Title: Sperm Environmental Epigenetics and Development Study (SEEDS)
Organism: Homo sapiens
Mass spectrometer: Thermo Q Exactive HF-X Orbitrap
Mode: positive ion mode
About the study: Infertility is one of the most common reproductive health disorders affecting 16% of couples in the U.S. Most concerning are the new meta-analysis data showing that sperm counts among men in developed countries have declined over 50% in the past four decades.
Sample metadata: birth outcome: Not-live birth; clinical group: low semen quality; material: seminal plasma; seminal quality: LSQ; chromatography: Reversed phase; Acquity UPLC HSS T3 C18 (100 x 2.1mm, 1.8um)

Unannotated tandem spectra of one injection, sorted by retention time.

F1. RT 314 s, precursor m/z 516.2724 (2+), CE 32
mz,int
72.0809,27.88
84.0443,47.34
84.0807,47.07
86.0965,60.84
101.0715,24.04
102.0551,16.08
110.0715,100.00
129.1021,52.93
187.1433,48.44
201.1227,37.33
510.8988,17.44
584.5950,25.88
615.6495,19.02
615.9891,19.67

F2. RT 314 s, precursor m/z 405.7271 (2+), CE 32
mz,int
86.0965,38.26
88.0394,13.93
110.0714,49.51
141.1027,8.90
147.1131,8.20
156.0765,8.99
183.1133,8.48
201.1235,100.00
229.1183,12.78
266.1612,10.50
284.1721,15.39
405.7272,46.22
468.2916,7.77
582.3369,20.41

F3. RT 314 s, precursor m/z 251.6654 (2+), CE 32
mz,int
69.0700,11.13
84.0809,13.51
86.0965,100.00
87.0997,3.43
129.1024,64.55
147.1129,3.17
222.1234,7.30
240.1341,36.55
241.1384,3.88
251.6643,4.61
258.1454,4.89
260.1941,6.38
371.2281,15.04
389.2379,15.14

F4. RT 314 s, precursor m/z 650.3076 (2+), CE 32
mz,int
110.0714,17.66
201.1235,30.62
253.0934,6.53
421.7166,6.24
462.2441,5.29
536.2520,5.21
577.2655,4.97
586.2601,6.46
590.3411,7.64
641.3021,7.37
641.8001,8.03
650.3083,100.00
705.3678,5.60
842.4271,5.37

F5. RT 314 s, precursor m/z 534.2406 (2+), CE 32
mz,int
86.0964,3.85
87.0556,2.15
110.0715,4.06
381.1023,3.75
417.1983,2.15
474.7108,1.93
475.2048,2.17
483.7168,12.82
484.2187,4.42
503.2408,3.08
525.2281,2.25
525.7265,5.34
534.2399,100.00
687.3839,1.96

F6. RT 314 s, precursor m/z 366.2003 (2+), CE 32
mz,int
72.0809,39.65
84.0444,20.98
84.0808,51.27
86.0965,67.87
87.0554,25.83
110.0719,41.16
129.1024,100.00
131.0816,59.81
156.0764,26.61
214.1194,21.42
242.1129,37.43
335.1682,31.74
357.6872,20.78
366.2016,55.86

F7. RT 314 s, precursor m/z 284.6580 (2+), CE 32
mz,int
84.0809,8.21
86.0965,97.41
110.0714,100.00
129.1027,12.81
142.1222,8.11
147.1135,7.83
152.0320,10.21
153.0361,9.01
154.0847,7.12
155.0872,9.05
156.0770,90.19
266.1688,20.90
269.1595,7.98
455.2251,27.64

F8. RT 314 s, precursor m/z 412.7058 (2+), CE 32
mz,int
70.0653,55.91
84.0446,15.72
84.0809,41.14
110.0714,33.18
120.0812,35.42
129.1024,30.20
130.0863,11.90
147.1134,15.75
207.1246,13.15
231.1130,29.71
235.1199,20.74
283.6562,31.40
332.1925,20.12
412.7064,100.00

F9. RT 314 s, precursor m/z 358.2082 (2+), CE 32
mz,int
72.0809,61.18
88.0394,18.54
127.0864,16.61
141.1024,18.36
158.0927,12.03
169.0967,17.75
175.1192,27.91
186.1238,100.00
201.1244,11.07
214.1183,20.02
274.1872,40.38
341.1823,16.97
403.2294,23.66
502.2979,56.79

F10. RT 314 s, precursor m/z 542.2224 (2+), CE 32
mz,int
84.0444,21.30
84.0807,19.59
86.0964,39.72
110.0714,51.22
129.1024,23.88
201.1242,13.68
504.2478,33.96
504.5793,20.03
511.2089,11.82
520.2121,13.77
533.2170,14.87
533.7169,12.41
542.2227,100.00
755.8682,12.18

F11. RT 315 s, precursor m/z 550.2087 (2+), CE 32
mz,int
84.0445,29.60
84.0811,25.62
86.0964,42.28
110.0715,100.00
129.1025,29.39
183.1494,30.12
201.1234,28.88
254.1253,26.70
433.1692,63.71
455.6731,27.89
526.1933,33.96
528.1973,42.82
532.2419,42.59
541.2016,40.77

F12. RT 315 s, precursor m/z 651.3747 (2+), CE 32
mz,int
110.0714,62.49
129.1024,25.26
156.1019,13.99
201.1235,100.00
202.1262,22.61
253.0931,20.91
422.2198,15.78
536.7518,14.15
586.7618,20.88
590.3417,13.79
591.3441,14.86
593.2966,13.98
641.8046,25.26
642.2999,24.53

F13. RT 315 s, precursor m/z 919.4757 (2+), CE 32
mz,int
129.1024,7.21
187.1445,5.32
197.1290,6.87
215.1393,5.33
261.1548,3.56
332.1965,3.31
755.8713,16.22
756.3630,12.34
812.4222,5.73
910.4523,3.40
910.9536,4.61
919.4622,100.00
1510.6899,6.11
1511.6871,3.62

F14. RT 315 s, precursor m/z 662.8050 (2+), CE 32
mz,int
101.0710,13.15
110.0715,78.58
129.1024,100.00
130.0500,14.25
136.0759,23.11
147.0767,19.30
195.0823,15.58
240.1345,20.20
594.2544,13.24
658.0545,13.40
658.7292,12.22
662.7953,92.56
890.4080,13.27
890.8785,17.70

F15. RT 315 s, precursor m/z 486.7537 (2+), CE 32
mz,int
70.0651,63.13
72.0810,42.58
84.0444,42.48
84.0811,30.42
86.0964,56.30
101.0709,21.41
110.0715,100.00
129.1023,33.42
136.0753,21.37
156.0764,16.43
187.1441,24.74
201.1227,38.57
444.7314,12.23
477.7475,12.21

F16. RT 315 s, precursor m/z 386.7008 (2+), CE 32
mz,int
70.0653,7.05
84.0444,7.18
86.0965,6.84
110.0596,6.99
112.0868,5.66
128.0705,8.74
222.6557,8.48
230.6351,6.97
287.1789,13.56
308.1637,36.40
308.6642,8.67
343.1836,5.45
364.7060,100.00
365.2071,31.62

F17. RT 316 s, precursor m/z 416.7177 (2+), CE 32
mz,int
70.0651,12.96
84.0809,43.43
86.0965,36.87
88.0388,13.02
110.0715,100.00
112.1121,8.85
129.1025,44.48
156.0770,37.16
183.1496,10.89
201.1232,27.32
227.1389,20.52
407.7130,13.55
416.7178,46.07
455.2579,10.97

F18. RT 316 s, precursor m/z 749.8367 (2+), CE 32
mz,int
129.1023,19.67
136.0757,100.00
193.0821,17.26
216.0979,24.07
221.0922,33.81
303.1299,12.51
350.1339,16.94
355.1619,13.87
653.7980,13.77
697.3174,14.76
740.8380,16.04
741.3253,16.09
749.8395,82.71
1091.5001,18.16

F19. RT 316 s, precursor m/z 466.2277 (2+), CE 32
mz,int
70.0653,100.00
84.0442,37.65
84.0809,36.16
86.0957,27.54
110.0714,99.46
120.0652,23.00
120.0816,21.51
129.1028,37.35
136.0758,21.33
189.0876,21.58
207.0976,27.61
349.1871,23.82
497.2121,23.08
515.2178,43.90

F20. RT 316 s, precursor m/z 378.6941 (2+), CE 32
mz,int
84.0445,12.44
84.0806,21.26
110.0713,28.64
123.0441,15.91
129.1025,19.76
147.0445,11.16
165.0550,17.37
289.1722,13.66
312.1753,100.00
312.6787,31.57
350.2319,13.87
369.6898,31.86
370.1924,11.57
378.6941,57.91

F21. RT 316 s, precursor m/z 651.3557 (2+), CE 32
mz,int
110.0715,62.18
129.1021,70.73
131.0821,22.87
201.1233,100.00
202.1263,21.18
242.1149,18.98
253.0913,19.00
422.2126,18.12
578.2885,14.50
586.7573,20.42
590.3408,17.10
591.3483,15.89
641.8027,28.20
642.3011,28.07

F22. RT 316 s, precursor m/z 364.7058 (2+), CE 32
mz,int
70.0652,8.83
123.0439,7.62
128.0706,7.72
222.6560,7.44
230.6344,7.21
287.1786,10.58
290.1805,8.56
308.1642,33.28
308.6662,8.16
312.6772,9.26
313.1826,33.25
313.6838,8.67
356.1947,7.38
364.7038,100.00

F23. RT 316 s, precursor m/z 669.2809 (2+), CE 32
mz,int
101.0710,17.04
110.0715,88.34
120.0811,13.07
129.1023,100.00
136.0744,15.41
147.0765,13.18
240.1347,21.01
319.1414,13.49
624.2942,15.27
659.0605,18.91
659.2859,19.22
664.8090,14.72
884.7413,14.07
885.0771,22.87

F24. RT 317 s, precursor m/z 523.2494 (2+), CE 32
mz,int
84.0445,49.19
84.0809,62.40
86.0966,37.06
101.0710,24.76
110.0715,100.00
120.0810,72.75
129.1024,95.70
235.1190,25.29
240.1346,26.59
319.1406,18.20
420.2413,21.45
477.7304,23.39
526.2588,36.40
526.7607,20.10

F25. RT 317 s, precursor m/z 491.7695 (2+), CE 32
mz,int
70.0654,22.25
84.0446,9.77
84.0809,24.51
86.0966,17.68
110.0714,13.93
116.0707,100.00
129.1024,52.15
240.1351,11.21
420.2383,15.00
425.7274,7.56
434.2377,9.88
491.7705,39.67
754.3908,7.30
867.4702,18.93

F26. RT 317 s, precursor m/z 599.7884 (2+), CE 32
mz,int
84.0445,23.97
86.0965,41.26
110.0715,100.00
130.0501,31.71
136.0756,29.91
147.0766,26.83
187.1445,15.87
201.1239,19.20
477.7311,49.27
478.2336,18.40
599.7814,80.71
694.2796,25.32
694.6118,26.56
694.9450,17.93

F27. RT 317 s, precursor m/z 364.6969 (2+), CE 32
mz,int
70.0654,21.59
84.0447,18.23
123.0437,19.83
128.0706,17.05
147.0439,17.04
165.0559,17.94
230.6338,17.39
287.1805,22.02
290.1806,33.12
308.1642,79.52
308.6690,19.81
313.1833,100.00
313.6866,33.06
356.1966,20.61

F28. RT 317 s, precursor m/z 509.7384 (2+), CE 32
mz,int
72.0809,100.00
84.0444,84.77
84.0808,49.10
86.0965,39.06
101.0712,29.59
102.0551,69.97
110.0716,65.33
129.1024,80.66
130.0500,43.14
240.1335,26.83
259.0916,41.80
355.1593,43.65
361.2091,27.73
509.7393,38.11

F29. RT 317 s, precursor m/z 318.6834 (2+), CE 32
mz,int
84.0445,17.63
110.0714,23.08
130.0501,31.74
156.0768,11.42
218.1604,8.58
232.1565,9.18
246.1549,18.88
255.1593,11.45
269.1579,16.20
292.1596,8.36
295.6813,33.64
296.1824,10.02
309.6781,10.61
318.6838,100.00

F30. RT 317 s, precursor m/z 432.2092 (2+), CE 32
mz,int
70.0652,27.61
84.0445,18.47
84.0808,17.80
86.0965,35.89
87.0552,24.38
110.0719,39.58
129.1027,17.91
170.0441,27.10
183.1130,11.56
187.0723,36.77
201.1233,100.00
204.0980,71.68
229.1176,35.08
344.1451,26.15

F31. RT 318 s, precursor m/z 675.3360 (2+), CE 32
mz,int
101.0712,23.84
110.0716,100.00
129.1023,50.09
130.0501,35.25
136.0758,47.46
147.0766,52.31
157.0971,23.25
185.0921,20.33
185.1651,22.46
195.0853,24.34
223.1087,17.72
669.9599,29.04
670.2836,15.60
675.3342,62.48

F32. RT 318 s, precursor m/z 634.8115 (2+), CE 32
mz,int
101.0711,21.44
110.0716,100.00
126.0552,24.04
129.1024,26.73
130.0499,9.92
132.1025,16.49
136.0754,26.00
138.0546,20.19
144.0654,16.41
147.0769,9.88
186.0756,18.24
201.1236,34.11
204.0873,13.43
237.1259,11.55

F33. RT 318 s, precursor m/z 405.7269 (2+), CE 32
mz,int
84.0804,12.82
86.0966,45.68
87.0554,8.38
88.0394,14.00
110.0716,74.90
129.1021,11.88
156.0772,13.99
201.1237,100.00
202.1269,13.56
229.1066,11.60
266.1616,8.44
284.1750,13.20
405.7300,45.73
582.3366,18.95

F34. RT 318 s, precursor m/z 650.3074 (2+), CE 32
mz,int
105.0661,78.85
110.0716,100.00
129.1024,39.69
130.0501,65.33
136.0756,39.81
147.0768,73.16
181.0614,27.64
195.0865,25.85
216.0981,37.95
631.9406,22.38
632.2748,17.75
643.9515,20.80
866.3738,48.79
866.8753,28.51

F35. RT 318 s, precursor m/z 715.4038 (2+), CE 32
mz,int
129.1024,43.63
130.0500,7.23
147.0767,12.13
186.1245,6.45
212.1020,6.08
216.0977,7.93
240.1346,9.55
260.1606,6.40
583.3093,6.41
706.4091,23.68
706.8926,40.77
707.3763,13.16
715.4072,100.00
731.4048,6.91

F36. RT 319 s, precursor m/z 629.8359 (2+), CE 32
mz,int
110.0717,61.57
129.1024,42.70
130.0502,59.67
136.0757,41.89
147.0767,74.41
173.1289,60.21
183.1133,55.57
201.1238,60.40
296.1968,39.94
607.8400,64.40
717.6422,65.14
717.9758,44.65
729.6476,100.00
729.9830,66.55

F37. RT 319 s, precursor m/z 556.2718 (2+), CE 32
mz,int
84.0445,19.04
84.0809,11.36
86.0965,14.81
110.0715,63.04
129.1026,14.73
130.0499,9.52
156.0771,34.11
187.1080,69.14
201.1236,26.42
215.1031,24.40
449.2262,16.31
556.2728,100.00
798.3738,13.22
897.4432,14.94

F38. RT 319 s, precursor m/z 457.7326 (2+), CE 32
mz,int
72.0809,65.67
84.0447,36.38
84.0808,71.58
101.0709,23.05
110.0721,87.30
118.0858,21.06
128.0704,24.33
129.1024,100.00
240.1338,29.66
242.1127,31.15
270.1083,31.59
327.1286,28.93
363.1649,27.29
457.7335,31.71

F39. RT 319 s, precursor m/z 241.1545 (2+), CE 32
mz,int
70.0651,21.34
84.0447,95.07
153.1022,64.94
154.1098,45.95
160.1099,24.28
174.1072,62.21
183.9115,55.42
195.0770,21.29
210.1553,55.91
227.0219,64.11
229.0006,75.24
232.1489,100.00
241.1585,22.24
243.0196,38.33

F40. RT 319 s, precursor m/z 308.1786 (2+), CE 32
mz,int
84.0809,40.31
137.0460,100.00
199.1469,9.47
267.1664,22.03
267.6585,10.02
276.1697,16.26
276.6656,10.41
285.1762,14.32
290.1679,44.09
290.6690,13.54
299.1725,24.04
308.1786,31.93
332.2230,17.15
443.2921,16.48

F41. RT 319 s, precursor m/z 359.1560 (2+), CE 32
mz,int
72.0810,13.55
84.0447,14.61
84.0812,19.51
86.0965,66.70
88.0395,42.77
110.0717,63.48
129.1031,19.19
141.1032,14.99
158.0940,20.42
183.1137,14.23
186.0883,15.87
201.1237,100.00
405.2100,16.99
433.2056,21.11

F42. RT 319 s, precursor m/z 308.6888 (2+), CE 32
mz,int
84.0809,38.60
130.0862,11.00
137.0460,100.00
199.1471,9.55
267.1670,13.62
276.1703,15.17
285.1761,13.10
290.1679,38.43
290.6696,14.82
291.1595,10.19
299.1726,20.54
299.6743,9.96
332.2216,15.43
443.2882,13.32

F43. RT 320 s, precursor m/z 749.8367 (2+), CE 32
mz,int
106.0497,12.49
129.1022,21.95
136.0759,100.00
193.0816,22.56
216.0985,29.27
221.0928,28.47
303.1296,14.97
653.8007,18.15
697.3201,21.58
740.8345,17.08
741.3279,17.90
749.8405,80.08
1091.4926,24.74
1178.5314,12.84

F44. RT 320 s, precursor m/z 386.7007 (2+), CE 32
mz,int
70.0647,40.36
72.0806,49.95
84.0442,52.59
84.0805,58.74
86.0965,30.03
88.0394,24.72
110.0714,100.00
129.1025,41.38
198.1141,27.47
209.6019,23.05
282.5944,26.81
337.6931,24.10
364.7074,76.03
442.4088,24.12

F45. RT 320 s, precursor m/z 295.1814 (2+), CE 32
mz,int
56.0498,22.39
72.0809,38.48
74.0601,76.37
84.0445,47.22
84.0808,27.64
86.0965,18.86
118.0864,24.72
129.1024,100.00
203.1031,20.69
240.1345,34.86
295.1797,21.30
359.2685,17.48
371.2295,15.94
488.3084,14.11

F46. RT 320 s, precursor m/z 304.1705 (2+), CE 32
mz,int
110.0718,25.63
240.1559,12.45
241.1465,10.37
249.1602,9.81
250.1494,16.59
250.6459,5.88
259.1566,9.44
263.1568,8.88
272.1625,34.59
272.6605,9.39
281.1681,67.33
281.6707,15.42
295.1656,16.93
304.1702,100.00

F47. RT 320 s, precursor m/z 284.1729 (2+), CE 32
mz,int
60.0451,19.59
86.0962,82.47
87.0560,15.67
110.0715,100.00
156.0771,68.90
213.6412,18.58
222.6471,17.11
245.6501,23.50
275.2104,53.08
284.1768,26.49
286.0120,40.84
302.0628,20.63
455.2209,18.64
479.3053,16.04

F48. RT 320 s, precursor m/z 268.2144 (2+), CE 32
mz,int
58.0657,19.64
84.0806,25.68
99.0796,9.03
110.0718,11.18
112.1119,35.21
120.0816,29.88
121.0844,43.14
134.0966,100.00
136.0596,9.08
250.6963,29.00
258.6586,15.11
259.2109,17.13
259.7042,45.02
260.2017,14.99

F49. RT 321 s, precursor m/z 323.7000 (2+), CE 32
mz,int
72.0810,20.08
84.0812,40.01
86.0959,19.56
110.0711,100.00
112.1135,27.42
129.1029,22.92
130.9034,17.48
156.0777,34.77
190.0753,28.17
191.0760,42.55
218.8710,40.33
258.8659,18.01
308.9290,16.78
314.6945,82.13

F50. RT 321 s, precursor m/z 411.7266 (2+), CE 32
mz,int
72.0809,100.00
74.0601,23.52
84.0443,17.86
84.0808,20.67
86.0966,37.84
90.0550,27.39
110.0713,28.64
129.1029,19.48
203.1033,16.26
210.1125,18.71
335.1947,16.98
344.1996,50.63
344.7016,12.08
616.3168,11.06

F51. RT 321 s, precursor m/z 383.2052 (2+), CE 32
mz,int
72.0811,27.10
81.0697,30.25
84.0447,66.75
84.0808,55.13
86.0967,25.15
110.0709,100.00
129.1020,30.74
130.0500,49.19
147.0772,28.69
156.0768,42.80
318.6851,43.51
347.7256,23.14
374.2081,26.44
519.4973,20.81

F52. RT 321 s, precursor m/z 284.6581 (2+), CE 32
mz,int
84.0812,22.47
84.9596,11.17
86.0965,41.53
110.0716,100.00
113.1133,9.54
142.1237,55.61
156.0773,58.75
239.1512,27.30
268.9785,16.63
275.7131,14.14
287.0089,25.66
455.2236,14.74

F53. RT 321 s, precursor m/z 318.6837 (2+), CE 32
mz,int
84.0445,15.74
85.0285,23.08
110.0716,53.15
130.0502,18.68
156.0771,21.38
203.6280,28.62
245.1468,9.15
277.1546,9.72
286.1602,41.33
286.6587,18.70
295.1654,100.00
295.6671,36.26
309.1628,26.83
309.6653,9.03

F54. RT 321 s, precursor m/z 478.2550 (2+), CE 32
mz,int
70.0650,17.49
72.0815,14.60
84.0445,32.59
84.0809,47.32
86.0966,25.05
101.0710,14.80
105.0653,14.35
110.0716,100.00
120.0809,80.37
129.1024,52.52
156.0777,15.64
201.1238,14.76
432.2532,18.65
565.9780,14.35

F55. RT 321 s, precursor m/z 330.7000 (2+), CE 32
mz,int
56.0498,19.96
72.0809,74.07
74.0601,86.67
84.0445,49.05
84.0808,38.26
86.0964,24.60
90.0551,69.68
129.1024,100.00
203.1029,37.08
240.1336,23.05
272.1787,66.94
272.6801,17.21
430.3038,20.62
472.2768,19.90

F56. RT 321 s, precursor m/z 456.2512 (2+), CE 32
mz,int
84.0808,8.21
86.0965,33.28
88.0394,10.73
110.0714,53.12
129.1024,14.53
183.1131,8.25
201.1235,100.00
229.1183,15.26
248.1585,12.35
266.1614,14.11
385.2187,8.26
447.2464,8.01
456.2507,52.00
683.3846,10.10

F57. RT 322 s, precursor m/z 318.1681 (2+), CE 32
mz,int
84.0443,8.54
85.0285,12.54
110.0714,28.37
130.0500,10.78
156.0769,9.75
203.6282,18.21
245.1464,5.52
277.1570,6.10
286.1597,23.25
286.6584,9.43
295.1650,59.57
295.6668,18.32
309.1630,15.99
318.1677,100.00

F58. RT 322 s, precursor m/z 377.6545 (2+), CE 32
mz,int
70.0652,96.73
74.0058,18.29
84.0806,20.73
86.0968,35.89
110.0714,54.25
155.1182,23.73
187.0910,27.98
235.1219,31.49
270.6130,39.04
286.0963,19.63
286.5963,16.26
363.6559,100.00
364.1575,26.90
540.2230,18.03

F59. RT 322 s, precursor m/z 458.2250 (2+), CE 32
mz,int
72.0809,17.15
84.0446,11.56
84.0810,33.45
86.0965,53.66
87.1004,10.99
88.0395,16.25
110.0717,95.31
111.0753,19.29
129.1023,40.33
141.1024,11.19
201.1235,100.00
202.1266,52.69
203.1290,18.98
266.1601,11.45

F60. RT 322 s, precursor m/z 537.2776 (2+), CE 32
mz,int
84.0445,46.73
84.0809,34.20
86.0965,68.80
101.0710,22.83
110.0715,100.00
129.1024,22.63
130.0498,24.56
147.0766,26.20
201.1237,67.72
495.2571,25.22
519.2621,23.86
528.2722,39.26
528.7726,20.51
537.2761,21.91

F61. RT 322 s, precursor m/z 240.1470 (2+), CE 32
mz,int
72.0808,15.36
84.0808,23.10
100.0753,18.82
129.1024,100.00
152.0956,18.33
181.9168,26.01
214.1690,13.35
222.1233,12.15
223.1746,27.89
226.0474,40.09
227.0240,17.60
228.0222,16.26
229.0013,11.77
242.0351,18.45

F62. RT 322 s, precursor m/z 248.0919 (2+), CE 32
mz,int
84.0445,42.02
84.0800,100.00
84.9594,24.48
123.0452,44.29
129.1025,27.08
147.0446,21.75
159.0656,26.51
165.0542,50.99
185.9097,26.92
202.0834,28.19
221.8820,23.69
230.1421,30.62
276.0833,21.51
334.5388,20.62

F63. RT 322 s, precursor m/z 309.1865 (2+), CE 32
mz,int
84.0809,100.00
85.0280,34.13
110.0721,41.33
130.0506,26.71
130.0868,55.22
136.0767,21.46
137.0460,40.70
147.0757,20.29
218.8673,22.75
225.0836,19.87
225.1255,22.58
262.8966,21.61
291.1601,79.25
309.1906,78.32

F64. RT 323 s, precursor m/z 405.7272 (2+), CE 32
mz,int
72.0809,29.69
84.0445,31.59
84.0809,40.62
86.0964,37.18
110.0714,100.00
129.1024,56.49
130.0500,37.89
147.0768,28.30
201.1230,23.84
239.1508,18.98
312.1672,35.52
326.1635,14.88
398.8797,24.32
399.2128,19.84

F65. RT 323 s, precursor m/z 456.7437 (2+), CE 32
mz,int
84.0808,8.45
86.0965,33.84
88.0392,10.39
110.0714,52.54
129.1026,15.52
183.1126,8.92
201.1235,100.00
202.1267,9.18
229.1187,14.50
248.1566,12.62
266.1614,13.64
385.2194,8.80
456.7505,27.76
683.3784,10.03

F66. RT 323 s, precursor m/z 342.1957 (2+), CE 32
mz,int
70.0289,33.40
84.0811,32.52
86.0966,38.23
87.0554,33.91
88.0394,51.12
110.0715,100.00
129.1024,37.74
158.0927,47.53
186.0879,23.12
248.1582,28.71
251.1496,25.02
266.1627,23.19
333.6788,24.13
342.1930,65.72

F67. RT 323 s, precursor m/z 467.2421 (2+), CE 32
mz,int
72.0809,21.09
84.0445,25.17
84.0809,37.60
86.0964,28.30
110.0716,58.11
129.1023,51.42
147.0766,14.51
201.1234,40.11
407.7133,40.70
408.2062,16.02
458.2356,15.30
461.2452,14.66
461.5758,31.20
467.2410,100.00

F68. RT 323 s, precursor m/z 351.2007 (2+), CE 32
mz,int
72.0809,68.41
84.0444,13.83
88.0394,15.22
110.0717,19.37
127.0866,18.26
141.1028,20.18
169.0976,21.31
175.1194,32.86
186.1239,88.38
214.1183,18.54
274.1873,100.00
334.1719,21.70
389.2130,22.75
488.2810,38.89

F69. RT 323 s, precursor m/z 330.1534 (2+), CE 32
mz,int
72.0808,61.67
74.0601,63.48
84.0447,41.70
84.0810,35.91
86.0966,24.83
90.0552,65.82
129.1025,100.00
203.1026,34.28
231.0988,17.46
240.1343,22.07
272.1786,64.70
371.2286,18.55
430.2986,29.69
472.2787,27.88

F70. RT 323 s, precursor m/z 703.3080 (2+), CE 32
mz,int
101.0710,53.81
102.0549,36.04
110.0717,93.75
129.1025,41.58
140.0699,21.58
147.0768,26.56
185.0922,86.08
185.1651,100.00
186.1671,22.29
193.0813,34.74
213.0864,45.51
213.1587,36.57
216.0985,25.56
231.0964,24.52

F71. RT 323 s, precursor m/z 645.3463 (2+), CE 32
mz,int
101.0709,6.71
110.0716,20.40
129.1022,8.49
133.0612,6.67
185.1642,5.70
186.1238,6.76
431.2729,5.29
460.2784,10.37
587.8340,6.09
601.3264,5.26
636.3299,4.23
636.8245,5.94
639.3193,3.83
645.3457,100.00

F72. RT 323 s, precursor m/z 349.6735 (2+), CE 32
mz,int
72.0806,17.30
84.0444,19.59
84.0804,21.69
86.0965,37.43
110.0713,100.00
129.1022,14.79
130.0513,16.97
147.0761,15.01
270.5900,22.66
292.1419,21.42
327.1268,37.48
327.6589,74.27
328.1594,19.38
349.6711,33.15

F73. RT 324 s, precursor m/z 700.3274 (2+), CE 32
mz,int
101.0711,10.18
129.1026,13.73
138.0549,17.23
239.1514,11.32
252.1351,20.31
363.1666,24.65
381.1765,33.17
486.2667,29.65
576.3096,14.33
678.3321,100.00
678.8314,48.47
691.3373,18.41
819.4309,11.67
947.4950,11.86

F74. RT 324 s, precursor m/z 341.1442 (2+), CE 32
mz,int
70.0655,19.37
72.0808,47.31
84.0442,48.00
84.0803,44.60
86.0962,68.85
101.0713,98.14
110.0713,100.00
114.1029,25.10
129.1023,27.59
130.0504,20.39
156.0761,30.64
185.1659,72.46
213.1583,55.62
239.1511,19.29

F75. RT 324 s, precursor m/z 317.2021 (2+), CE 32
mz,int
84.0811,12.03
101.2216,4.52
110.0716,16.91
153.0419,16.02
156.0761,4.23
281.1973,4.29
285.6792,8.27
286.6910,5.56
294.2030,5.09
294.6907,45.65
295.1899,13.75
299.1964,9.14
302.7654,7.31
317.2047,100.00

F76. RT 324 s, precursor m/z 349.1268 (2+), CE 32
mz,int
61.7529,16.25
72.0810,27.59
84.0449,31.79
84.0812,29.84
86.0964,47.04
110.0712,100.00
129.1024,25.93
248.0809,18.05
261.0599,25.41
270.5915,45.93
327.1306,59.83
327.2104,21.86
327.6553,39.71
632.1973,20.68

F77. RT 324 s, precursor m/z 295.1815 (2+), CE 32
mz,int
84.0807,10.76
86.0966,9.54
105.5216,7.66
129.1041,10.36
152.1074,12.34
161.1073,100.00
218.8656,9.33
236.8777,13.37
250.8949,13.19
268.9026,12.31
277.1449,7.93
279.9948,29.68
302.7973,10.84
375.2403,7.95

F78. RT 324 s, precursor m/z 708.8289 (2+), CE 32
mz,int
110.0724,10.98
129.1023,14.18
270.1077,8.35
327.1286,13.34
576.3105,10.17
678.3376,6.88
686.8460,100.00
687.3426,86.18
687.8389,27.95
691.3362,10.02
702.6871,7.62
703.0215,6.85
819.4274,6.24
947.4899,8.68

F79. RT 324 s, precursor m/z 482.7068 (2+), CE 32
mz,int
70.0652,29.79
72.0807,28.27
84.0444,31.74
84.0808,40.75
86.0965,48.54
88.0394,16.30
101.0711,15.43
110.0714,100.00
120.0809,43.77
129.1026,41.97
173.1283,26.71
187.1449,19.13
201.1221,21.95
594.3080,13.45

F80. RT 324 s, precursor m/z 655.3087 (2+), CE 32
mz,int
110.0714,58.45
129.1023,9.24
207.1241,14.98
235.1190,12.67
319.1403,13.44
465.2250,8.12
493.2194,7.73
526.2580,7.74
564.7709,13.79
565.2704,9.48
649.9993,8.34
650.3290,7.45
655.3083,100.00
755.8701,11.37

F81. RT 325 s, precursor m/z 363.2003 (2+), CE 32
mz,int
60.0446,43.36
84.0443,17.31
84.0809,12.88
86.0964,18.69
105.0660,58.69
110.0714,57.42
156.0769,100.00
181.0619,13.37
216.0978,27.61
269.1621,21.68
354.6889,9.47
382.2469,8.35
493.2809,15.47
510.3062,13.40

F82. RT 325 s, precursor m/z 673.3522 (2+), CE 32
mz,int
101.0707,9.33
110.0720,14.62
129.1026,43.68
130.0501,8.71
131.0818,16.55
147.0765,9.97
185.1650,11.11
186.1243,9.23
234.1087,10.27
242.1125,13.64
490.2604,6.32
642.3629,6.68
651.3570,100.00
651.8576,50.68

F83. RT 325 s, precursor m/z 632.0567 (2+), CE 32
mz,int
101.0712,40.68
102.0551,24.32
110.0716,64.84
129.1023,25.66
130.0502,32.99
140.0699,18.33
147.0766,33.04
185.1650,100.00
213.1598,32.12
626.8115,18.49
627.0599,23.75
759.3495,17.33
765.6855,20.94
766.0177,15.93

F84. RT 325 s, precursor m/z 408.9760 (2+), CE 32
mz,int
72.0807,13.09
84.0447,18.62
84.0812,24.10
86.0965,88.77
88.0397,43.51
110.0715,100.00
129.1024,37.08
130.0505,28.22
136.0756,18.44
156.0764,40.06
158.0460,17.03
449.2468,10.47
454.9249,24.21
492.6208,18.27

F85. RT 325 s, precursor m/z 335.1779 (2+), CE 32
mz,int
84.0816,9.63
110.0714,18.86
119.0504,13.06
123.0439,16.19
147.0433,14.76
165.0552,17.68
261.0612,10.57
289.1703,16.21
302.8092,10.91
312.1755,44.14
312.6747,13.54
317.2112,24.49
335.1825,100.00
350.2320,13.42

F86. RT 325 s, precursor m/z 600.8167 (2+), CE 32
mz,int
84.0445,65.84
84.0808,39.83
86.0965,64.49
102.0550,45.50
110.0716,100.00
129.1027,40.23
130.0501,44.17
147.0765,44.39
186.1245,89.21
360.1394,32.49
407.2285,46.45
573.2890,45.62
583.2835,69.79
595.3047,46.39

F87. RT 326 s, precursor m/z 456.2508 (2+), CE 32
mz,int
72.0806,11.55
84.0804,23.21
86.0964,47.95
88.0390,13.34
110.0716,75.49
129.1022,15.70
183.1128,9.16
201.1233,100.00
229.1185,18.21
248.1569,10.59
266.1606,17.16
447.2401,9.30
456.2473,80.37
683.3773,12.12

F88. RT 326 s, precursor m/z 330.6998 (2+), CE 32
mz,int
72.0808,64.50
74.0601,55.37
84.0445,59.57
84.0809,66.89
86.0965,78.61
90.0556,38.40
106.0497,89.45
116.0708,90.58
129.1024,71.39
187.1434,100.00
197.1279,61.33
203.1031,59.38
272.1762,42.19
472.2801,42.14

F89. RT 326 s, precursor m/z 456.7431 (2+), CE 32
mz,int
72.0809,26.00
84.0807,21.85
86.0965,53.03
88.0393,12.76
110.0715,73.10
129.1023,19.54
183.1134,8.92
201.1233,100.00
229.1188,15.89
248.1589,13.42
266.1626,17.49
447.7373,8.55
456.7482,30.47
683.3745,9.84

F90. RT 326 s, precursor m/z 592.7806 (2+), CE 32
mz,int
86.0965,9.63
110.0714,62.55
127.0867,8.20
142.0862,9.62
187.1077,73.78
215.1025,26.71
243.1070,8.70
378.6858,7.31
485.7326,7.77
540.2595,10.54
583.7769,12.61
592.7827,100.00
756.3640,9.81
871.3901,8.26

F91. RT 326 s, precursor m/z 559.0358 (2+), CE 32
mz,int
83.0602,15.91
84.0445,65.09
84.0808,33.69
86.0965,46.90
101.0707,18.71
110.0716,100.00
129.1022,40.28
130.0492,29.35
140.0707,29.03
147.0755,26.83
184.1093,16.21
185.0907,17.19
554.7762,29.42
559.0288,49.56
